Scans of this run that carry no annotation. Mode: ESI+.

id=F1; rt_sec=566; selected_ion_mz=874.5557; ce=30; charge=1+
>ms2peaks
302.8014, 100
104.1071, 96
302.7784, 77
184.0733, 65
464.3129, 59
536.4753, 44
706.0796, 43
111.1393, 42
555.0311, 42
702.6020, 41
94.0956, 40
195.1388, 39
130.9852, 37
166.1100, 37

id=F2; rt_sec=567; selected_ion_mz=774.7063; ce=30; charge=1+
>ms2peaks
74.0970, 100
184.0730, 33
302.7991, 25
384.3249, 24
302.7791, 19
278.7748, 14
431.7392, 13
236.0686, 13
262.0727, 13
201.8140, 12
679.0397, 12
311.1302, 12
78.0034, 12
296.2755, 11
133.8567, 11
413.2595, 11
410.2233, 10
363.6632, 10
61.9072, 10
71.0468, 10

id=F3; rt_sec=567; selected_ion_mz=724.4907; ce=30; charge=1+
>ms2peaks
302.7924, 100
299.2568, 48
541.4781, 31
622.6406, 30
618.2866, 30
538.8213, 29
607.1188, 29
468.7824, 27
273.9255, 25
50.9929, 23

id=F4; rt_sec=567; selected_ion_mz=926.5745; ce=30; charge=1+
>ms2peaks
302.8008, 100
701.4014, 62
361.3174, 43
179.1110, 38
104.9528, 34

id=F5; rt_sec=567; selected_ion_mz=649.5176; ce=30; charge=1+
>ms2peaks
302.7989, 100
95.0858, 64
95.8772, 31
73.0932, 31
562.3274, 30
93.0702, 30
114.8954, 29
278.2860, 29
109.1014, 29
92.0843, 26
88.9268, 26

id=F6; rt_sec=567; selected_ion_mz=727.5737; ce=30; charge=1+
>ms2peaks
184.0733, 100
146.9815, 83
302.7938, 36
86.0968, 25
522.4578, 22
544.4380, 19
557.2405, 12
461.2548, 10
70.0494, 10
51.0079, 10
81.9015, 9
59.0370, 9
131.0648, 8

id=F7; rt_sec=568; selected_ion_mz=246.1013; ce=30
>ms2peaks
84.9602, 100
163.0276, 98
125.9863, 87
93.8960, 46
173.0959, 46

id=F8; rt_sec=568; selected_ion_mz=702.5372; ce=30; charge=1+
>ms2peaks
184.0732, 100
185.0767, 15
384.3254, 10
385.3288, 9
358.3102, 6
86.0969, 3
89.0601, 3
302.7937, 3
133.0857, 2
401.3522, 2

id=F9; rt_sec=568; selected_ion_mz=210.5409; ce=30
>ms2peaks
149.0596, 100
87.0444, 93
59.0498, 83
141.1071, 56
67.0255, 53
128.0193, 52
87.0966, 52
123.0401, 49

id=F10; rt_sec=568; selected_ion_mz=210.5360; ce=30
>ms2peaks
149.0592, 100
62.0723, 88
70.0687, 63

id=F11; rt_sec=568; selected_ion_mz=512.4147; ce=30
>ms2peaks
210.9034, 100
210.9171, 29
89.0600, 28
302.7998, 23
302.7809, 18
308.2757, 14
265.0892, 13
133.0855, 13
210.9283, 13
161.8727, 13
352.9502, 12
119.8538, 12
455.9154, 11
133.1202, 11
240.7325, 11
109.0245, 10
65.8910, 10

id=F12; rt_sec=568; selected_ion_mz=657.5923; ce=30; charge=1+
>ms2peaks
358.3094, 100
302.7829, 67
384.3266, 58
302.8041, 40
105.0703, 32
187.1344, 24
503.1829, 21
317.7187, 19
71.0051, 18
214.9906, 17
489.7048, 17
179.0507, 17
626.5576, 17

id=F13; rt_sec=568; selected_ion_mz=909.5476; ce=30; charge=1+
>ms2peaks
302.7847, 100
327.8301, 35
488.2876, 34
415.1298, 32
376.6518, 31
171.9355, 30
420.4461, 29
314.8550, 29
193.8587, 29
68.9780, 28
178.7913, 28
85.0164, 27

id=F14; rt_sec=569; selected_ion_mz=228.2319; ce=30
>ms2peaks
228.2321, 100
149.0597, 28
84.9601, 15
105.0336, 10
163.0173, 9

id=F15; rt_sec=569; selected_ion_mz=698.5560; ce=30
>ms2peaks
262.2521, 100
302.7847, 97
302.8031, 51
195.1920, 39
414.4075, 38
596.3738, 37
304.0708, 37
231.9377, 35
195.2322, 35
138.0582, 34
88.8857, 33
101.8899, 31

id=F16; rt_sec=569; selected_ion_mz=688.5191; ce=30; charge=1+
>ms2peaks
302.7893, 100
89.0601, 51
133.0856, 36
501.0626, 29
351.1959, 28
146.9840, 24
87.0103, 23
66.0687, 23

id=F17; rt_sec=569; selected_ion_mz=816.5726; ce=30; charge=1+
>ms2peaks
214.8765, 100
427.6677, 43
621.8522, 41
302.7891, 39
648.3802, 37
479.3523, 37
142.9657, 37
372.9828, 37
580.7274, 36
121.0523, 33
98.9206, 32
228.7601, 31
56.9283, 29

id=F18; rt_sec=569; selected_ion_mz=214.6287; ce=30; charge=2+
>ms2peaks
302.8008, 100
302.7800, 86
62.1233, 64
191.0240, 49
407.4859, 40
238.0526, 39
241.2961, 38
427.2166, 38
73.5908, 38
345.8170, 36
398.5121, 36
133.7692, 35
165.1397, 35
108.8883, 35
117.2400, 35
130.8131, 34
375.4543, 33
77.6240, 32
55.9720, 31

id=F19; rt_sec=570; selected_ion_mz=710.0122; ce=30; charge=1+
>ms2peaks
302.7880, 100
470.4968, 33
409.2027, 32
414.8927, 31
510.4233, 31
422.7615, 29
83.9603, 27
259.7446, 27
99.8681, 25

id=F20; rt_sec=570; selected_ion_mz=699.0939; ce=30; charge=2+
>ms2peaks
302.8000, 100
262.2522, 90
384.3260, 66
701.5642, 54
1239.4825, 44
716.3424, 40
359.5746, 38
1175.8218, 37
684.8216, 37
107.5242, 35
462.1238, 35
452.7137, 34
482.9359, 34
482.8848, 33
217.9989, 33
376.9502, 33
553.6165, 32
126.5498, 31
109.3975, 30

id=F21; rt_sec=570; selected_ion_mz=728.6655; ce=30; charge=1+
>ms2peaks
184.0732, 100
215.1440, 13
384.3260, 8
86.0968, 7
146.9820, 5
724.8859, 4
542.2610, 4
695.5884, 4
302.8001, 4
272.8343, 4
258.9114, 4
496.3053, 4
187.8540, 4
54.0720, 4
258.1445, 4
358.2357, 3
84.0948, 3
237.9069, 3
378.2977, 3
274.0697, 3

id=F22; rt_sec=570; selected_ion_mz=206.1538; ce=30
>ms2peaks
206.1538, 100
183.0374, 10
188.1064, 8
160.0970, 8
166.8435, 6
51.9792, 6
176.0129, 6
192.0097, 6
178.9066, 6

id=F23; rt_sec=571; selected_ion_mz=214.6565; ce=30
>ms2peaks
169.0847, 100
191.0234, 97
153.0202, 94
171.0590, 77
163.8101, 67
74.9046, 64
152.8135, 63
96.1218, 61

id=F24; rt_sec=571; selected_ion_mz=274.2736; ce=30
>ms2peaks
274.2736, 100
215.0045, 9
256.2630, 3
159.7981, 3
233.0770, 3
230.9690, 3
114.9768, 2
172.0686, 2

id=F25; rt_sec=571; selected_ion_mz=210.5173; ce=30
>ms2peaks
87.0443, 100
128.0190, 94
149.0594, 82
146.0289, 59
202.1470, 56
71.9379, 48

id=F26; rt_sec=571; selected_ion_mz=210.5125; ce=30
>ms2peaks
149.0596, 100
128.0193, 85
87.0445, 74
50.9828, 42
159.9924, 41
116.1559, 41

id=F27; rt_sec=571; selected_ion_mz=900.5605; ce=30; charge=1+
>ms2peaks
210.8437, 100
302.7898, 26
210.8541, 17
387.2867, 11
434.2144, 10
737.7995, 10
409.1122, 9
93.0709, 9
789.5756, 9
360.6837, 9
280.2192, 9
171.1243, 9
370.6996, 9
541.8370, 8
538.6944, 8
124.1065, 8
197.0180, 8
345.3241, 8
329.8006, 7

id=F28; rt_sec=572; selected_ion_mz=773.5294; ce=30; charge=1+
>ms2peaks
302.7940, 100
337.2730, 61
702.0183, 58
339.2891, 49
307.9576, 31
624.3473, 29
514.8501, 29
655.3048, 29
730.3342, 29
535.5352, 28
738.9287, 27
67.0637, 25
112.9696, 25
56.9031, 23
72.0179, 23
69.0481, 23
73.8805, 22

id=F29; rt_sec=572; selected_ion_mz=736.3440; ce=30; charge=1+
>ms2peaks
302.8052, 100
302.7838, 84
702.0166, 52
218.8854, 51
354.8295, 49
504.2835, 49
156.1780, 48
137.1832, 47
134.1781, 44
128.9921, 40

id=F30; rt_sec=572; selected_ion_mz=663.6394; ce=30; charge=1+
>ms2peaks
381.3832, 100
302.7940, 51
522.4575, 36
364.3559, 34
100.1124, 29
593.7956, 18
535.1697, 15
511.8688, 15
191.8082, 14
151.9639, 13
340.2726, 13
316.1376, 13
133.8356, 13

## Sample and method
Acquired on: Thermo Q Exactive HF-X Orbitrap
Study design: Hep3B liver cells expressing wild type or I148M mutant PNPLA3 were grown with or without oleic acid to study effects on the cellular lipidome. The design crosses genotype with oleic acid supplementation, with three biological replicates and technical injections each.
Run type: pooled QC
Method: data-dependent MS2, positive mode
Sample: chromatography: Reversed phase; Thermo Accucore C30 (150 x 2.1mm,2.6um); material: Hep3B Cells
Data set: Hep3B PNPLA3 wild type and PNPLA3(I148M) lipidomics
